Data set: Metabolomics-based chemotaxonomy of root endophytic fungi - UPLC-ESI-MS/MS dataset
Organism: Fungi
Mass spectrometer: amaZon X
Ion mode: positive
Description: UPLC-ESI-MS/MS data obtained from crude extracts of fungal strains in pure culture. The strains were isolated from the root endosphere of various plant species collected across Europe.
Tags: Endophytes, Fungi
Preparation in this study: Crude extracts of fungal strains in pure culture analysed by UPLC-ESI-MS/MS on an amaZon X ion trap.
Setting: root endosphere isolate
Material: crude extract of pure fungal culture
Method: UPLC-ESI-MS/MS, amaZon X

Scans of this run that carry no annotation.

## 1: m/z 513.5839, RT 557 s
dominant, over 70%: [351.245]
minor, 10 to 30%: [352.327 495.153 496.361 494.134]
trace, up to 10%: [460.866 469.108 455.323 476.226 468.284 402.195 390.160 496.903 495.372 466.252 271.133 489.180 493.826 484.555 408.149 385.103 372.209 382.466 405.186 331.178 347.218 381.108 434.974]

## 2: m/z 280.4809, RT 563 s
dominant, over 70%: [263.203 245.199]
minor, 10 to 30%: [246.225 264.233 163.151]
trace, up to 10%: [165.154 149.155 161.145 175.204 123.127 133.083 189.214 121.137 179.180 135.153 137.176 151.157 224.198 156.157 142.121 111.113 203.176]

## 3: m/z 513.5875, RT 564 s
dominant, over 70%: [495.195 496.150]
major, 30 to 70%: [468.144 494.383 351.231 497.181 477.169]
minor, 10 to 30%: [415.240 356.096 478.284 469.231 476.209 397.066 312.084 400.182 482.284 470.109 413.172 253.061 467.119 487.240 289.162 470.887 399.161 350.260 431.173 453.152 211.026]

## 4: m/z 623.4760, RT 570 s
dominant, over 70%: [423.175 569.140]
major, 30 to 70%: [551.195 495.189 369.176 477.158]
minor, 10 to 30%: [570.093 552.162 496.145 424.122 441.192 478.237 370.103 351.060]
trace, up to 10%: [553.095 571.191 295.052 442.219 483.522 221.022 500.397 424.389 425.296 405.200 552.495 241.147 572.259 497.193]

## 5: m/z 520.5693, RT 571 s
dominant, over 70%: [184.067 502.276]
major, 30 to 70%: [503.300]
minor, 10 to 30%: [504.253]
trace, up to 10%: [185.089 484.395]

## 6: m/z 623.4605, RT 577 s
dominant, over 70%: [621.335 423.192 551.176]
major, 30 to 70%: [569.164 477.132 495.183]
minor, 10 to 30%: [369.144 570.229 424.144 552.153 576.148 604.237 605.232 497.226 606.900]
trace, up to 10%: [586.236 607.232 604.439 457.328 496.191 600.363 441.119 351.100 480.047 349.211 606.213 462.424 509.173]

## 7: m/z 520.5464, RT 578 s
dominant, over 70%: [502.289]
minor, 10 to 30%: [503.242 184.079]
trace, up to 10%: [504.279]

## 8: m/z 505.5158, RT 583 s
dominant, over 70%: [349.110]
major, 30 to 70%: [299.149]
minor, 10 to 30%: [350.140 247.036]
trace, up to 10%: [487.257 300.166 486.256 348.098 489.258 461.220 296.120 488.116 447.243 439.928 400.312 351.089]

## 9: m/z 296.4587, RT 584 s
dominant, over 70%: [279.192]
minor, 10 to 30%: [261.200 280.190 243.204]
trace, up to 10%: [278.259 121.133 170.137 141.180]

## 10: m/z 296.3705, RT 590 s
dominant, over 70%: [279.204]
minor, 10 to 30%: [261.189 243.153]
trace, up to 10%: [280.203 278.264 121.116 277.208 263.184 135.113 141.105 262.149]

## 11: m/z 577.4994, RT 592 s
dominant, over 70%: [416.302]
major, 30 to 70%: [560.316 558.249 398.399]
minor, 10 to 30%: [559.182 477.232 515.180 478.836 465.172 569.653 415.128 265.156 443.980 455.207 547.081 450.119 519.277 322.715 420.014 461.203 530.019 357.189 337.229 482.105 380.246 414.460 478.175 413.314]

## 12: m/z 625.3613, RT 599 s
dominant, over 70%: [513.221 375.177]
major, 30 to 70%: [287.094 514.202 553.245 271.129 419.173 243.049]
minor, 10 to 30%: [391.133 554.205 347.141 331.118 257.131 268.297 376.194 392.126 199.054 301.167 361.171 581.263 469.157 547.180]
trace, up to 10%: [606.352 607.374 332.194 315.135 618.772 609.187]

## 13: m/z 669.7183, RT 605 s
dominant, over 70%: [557.284 555.254]
major, 30 to 70%: [559.275 509.370]
minor, 10 to 30%: [558.246 651.349 395.320 397.312 650.336 508.405 507.350 494.229 419.195 652.360 597.172]
trace, up to 10%: [653.106 506.202 650.988 633.337 605.686 556.360 463.125 652.051 478.552 435.234 568.924 331.187 650.731]

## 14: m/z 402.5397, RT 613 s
dominant, over 70%: [283.249]
minor, 10 to 30%: [284.203 302.131]
trace, up to 10%: [384.257 383.175 301.103]

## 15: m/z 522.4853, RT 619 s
dominant, over 70%: [504.304]
minor, 10 to 30%: [184.052 505.266]
trace, up to 10%: [185.049 506.307]

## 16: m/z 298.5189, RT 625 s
dominant, over 70%: [109.084 279.183 185.928 271.240]
major, 30 to 70%: [241.178 124.928 280.084 253.272 126.959]
minor, 10 to 30%: [163.115 278.808 262.114 179.052 263.070]
trace, up to 10%: [140.146 175.167]

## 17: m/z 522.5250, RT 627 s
dominant, over 70%: [504.292]
major, 30 to 70%: [505.246 184.085]
minor, 10 to 30%: [305.154 506.280]
trace, up to 10%: [503.124 271.776 452.735 502.855 277.070 347.201 419.221 480.142 467.085 279.167 243.092 406.241 391.229 249.195 503.307 456.214 315.128 451.200 264.151 318.267 262.968 488.866 486.146]

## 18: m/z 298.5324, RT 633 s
dominant, over 70%: [280.225 279.187]
major, 30 to 70%: [268.053]
minor, 10 to 30%: [245.193 151.064 239.116 199.928 263.151 263.325 253.147 244.772 213.084 186.053 279.928 153.178 221.959 141.115 254.210 184.115 209.115]
trace, up to 10%: [187.209 107.114 170.143 281.265 191.114 257.084 264.270]

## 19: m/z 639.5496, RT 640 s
dominant, over 70%: [553.209]
major, 30 to 70%: [513.203 554.203]
minor, 10 to 30%: [375.209 271.109 287.152 376.209 391.160 514.131 419.207]
trace, up to 10%: [301.099 199.046 243.037 568.195 555.221 303.160 567.250 456.008 621.393 347.167 213.041 616.730 288.071 515.169 359.006 259.038 392.126 559.242]

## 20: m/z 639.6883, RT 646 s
dominant, over 70%: [553.216 513.209]
major, 30 to 70%: [419.209 375.201 554.235 287.055 315.182 514.269 620.321 459.153 595.296]
minor, 10 to 30%: [391.085 611.307 623.196 589.773 243.048 589.252 271.129 565.431 621.449 376.265 621.708 227.150 625.992 221.067 623.444 511.278 377.302]

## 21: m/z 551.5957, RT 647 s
dominant, over 70%: [425.181 465.194]
major, 30 to 70%: [287.097]
minor, 10 to 30%: [426.193 271.164 199.072 466.227 303.042 453.209 535.013 331.075 514.979]
trace, up to 10%: [534.082 259.083 288.188 533.350 371.116 528.536 505.054 532.246 171.097 334.866 509.929 445.230 527.040 375.219 423.229 267.266]

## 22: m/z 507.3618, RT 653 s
dominant, over 70%: [381.124]
major, 30 to 70%: [421.139]
minor, 10 to 30%: [254.255 243.086 327.145 490.106 489.312 382.126 488.302 491.137 349.069 447.079 462.371 155.103 446.270 299.167 497.804]
trace, up to 10%: [255.169 454.880 300.096 422.179 469.367 471.273 449.259 491.374 373.202 433.170 287.055]

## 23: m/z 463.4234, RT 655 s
dominant, over 70%: [337.120]
minor, 10 to 30%: [443.350 445.319 444.250 338.146 305.102 215.083 415.201 447.169 377.135]
trace, up to 10%: [307.044 199.016 373.121 308.213 446.144 306.269 399.327 335.061 307.326 255.122 416.120 319.135 328.178 425.231 381.986 283.269 405.252 239.129]

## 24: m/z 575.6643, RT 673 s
dominant, over 70%: [455.297]
major, 30 to 70%: [456.293]
minor, 10 to 30%: [495.326]
trace, up to 10%: [496.252 411.203 457.355 453.268]

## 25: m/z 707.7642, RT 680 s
dominant, over 70%: [587.334 588.382]
minor, 10 to 30%: [589.380]
trace, up to 10%: [590.387 691.366 684.772 619.155 620.309 601.513]

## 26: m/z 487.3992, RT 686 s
dominant, over 70%: [395.171]
minor, 10 to 30%: [232.090 254.150 301.090 323.167]
trace, up to 10%: [468.401 305.129 450.951 210.038 258.959 396.202 419.107 463.803 217.209 221.093 391.928 165.991 422.681 398.117 371.209 375.301 231.272 233.210 297.367 467.241 469.928]

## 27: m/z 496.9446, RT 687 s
dominant, over 70%: [486.714]
major, 30 to 70%: [487.229 453.162]
minor, 10 to 30%: [406.171 450.491 275.957 395.140 453.711 406.725 479.173 487.719 270.761 473.697 455.141 156.084 199.055 435.193 387.336 221.056 301.223 451.037 439.181 438.472 474.741 371.015 478.259 486.433 315.196]

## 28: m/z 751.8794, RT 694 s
dominant, over 70%: [751.488]
minor, 10 to 30%: [751.707]

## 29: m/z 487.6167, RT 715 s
dominant, over 70%: [364.192 469.165]
major, 30 to 70%: [360.210 445.746 284.084 444.289 471.183 305.186 395.874 198.991 419.391 483.210 330.147 444.945 445.248 402.053 453.180]
minor, 10 to 30%: [470.742 446.870 440.179 346.334 465.666 389.209 459.428 466.303 447.966 427.282 299.084]

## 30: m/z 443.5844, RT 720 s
dominant, over 70%: [425.302]
major, 30 to 70%: [424.244 423.258 426.282]
minor, 10 to 30%: [261.114 427.162 319.121 299.130 395.262 441.492 407.312 301.073 189.166 359.151 188.129 165.169 380.131 415.254 267.002 316.031 422.826 318.177 379.192 397.238]
trace, up to 10%: [414.206 384.155 355.236 396.235]
